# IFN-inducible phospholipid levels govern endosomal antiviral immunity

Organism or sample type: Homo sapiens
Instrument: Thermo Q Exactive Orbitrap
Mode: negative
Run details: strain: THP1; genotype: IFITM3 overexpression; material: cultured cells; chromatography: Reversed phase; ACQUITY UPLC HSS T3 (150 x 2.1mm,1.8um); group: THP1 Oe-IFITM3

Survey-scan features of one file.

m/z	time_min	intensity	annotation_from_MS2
234.9767	15.32	7.4e5
202.9878	15.32	7.3e5
217.0037	15.32	6.8e5
235.9746	15.32	5.3e5
204.9407	15.32	3.6e5
177.9682	15.32	3.1e5
236.9722	15.32	3.0e5
159.9753	15.32	2.9e5
188.9720	15.32	2.9e5
174.9546	15.32	2.7e5
221.9587	15.32	2.6e5
220.9608	15.32	2.6e5
202.9400	15.32	2.3e5
157.0117	15.32	2.1e5
341.1106	15.32	1.9e5
198.9420	15.32	1.9e5
201.0259	15.32	1.6e5
206.9428	15.32	1.5e5
240.9705	15.32	1.4e5
200.9404	15.32	1.3e5
156.9807	15.32	1.3e5
203.9413	15.32	1.3e5
302.9646	15.32	1.1e5
171.0274	15.32	1.1e5
291.0091	15.32	1.0e5
222.9564	15.32	1.0e5
209.0048	15.32	9.0e4
174.0407	15.34	2.6e5
810.5324	15.34	1.2e5
241.1454	15.34	9.3e4
176.9496	15.34	9.0e4
788.5486	15.36	6.0e5
786.5332	15.36	3.1e5
760.5173	15.36	2.7e5	PS 34:1, C40H76NO10P [M-H]-
836.5489	15.36	1.4e5	PS 40:5, C46H80NO10P [M-H]-
354.8536	15.36	1.4e5
158.9385	15.36	1.4e5
196.9017	15.39	3.2e5
240.8715	15.41	2.1e6
238.8708	15.41	1.5e6
237.8719	15.41	1.5e6
234.8729	15.41	1.3e6
194.9060	15.41	1.0e6
236.8710	15.41	9.1e5
242.8735	15.41	8.6e5
239.8721	15.41	8.2e5
272.8620	15.41	6.7e5
270.8611	15.41	5.0e5
269.8622	15.41	4.3e5
266.8632	15.41	4.2e5
268.8614	15.41	2.8e5
271.8626	15.41	2.6e5
274.8641	15.41	2.6e5
242.8677	15.41	1.8e5
350.8398	15.41	1.7e5
195.9059	15.41	1.6e5
348.8390	15.41	1.3e5
318.8497	15.41	1.3e5
347.8398	15.41	1.2e5
272.8843	15.41	1.2e5
241.8707	15.41	9.6e4
316.8489	15.41	9.5e4
344.8407	15.41	9.5e4
162.8931	15.43	8.0e5
160.8923	15.43	5.2e5
159.8935	15.43	5.2e5
156.8944	15.43	4.9e5
180.8594	15.43	3.1e5
164.8951	15.43	3.1e5
161.8937	15.43	3.0e5
158.8928	15.43	2.9e5
177.8599	15.43	2.1e5
178.8589	15.43	2.1e5
174.8608	15.43	1.9e5
176.8588	15.43	1.4e5
212.8500	15.43	1.4e5
198.9055	15.43	1.3e5
182.8615	15.43	1.3e5
426.0241	15.43	1.3e5
179.8601	15.43	1.1e5
262.8199	15.43	1.1e5
182.8566	15.43	1.1e5
210.8492	15.43	1.0e5
209.8501	15.43	9.3e4
204.9042	15.46	2.2e5
202.9035	15.46	1.6e5
201.9046	15.46	1.5e5
505.9905	15.46	1.1e5
206.9063	15.46	9.2e4
338.9902	15.50	2.3e5
264.9531	15.53	9.6e4
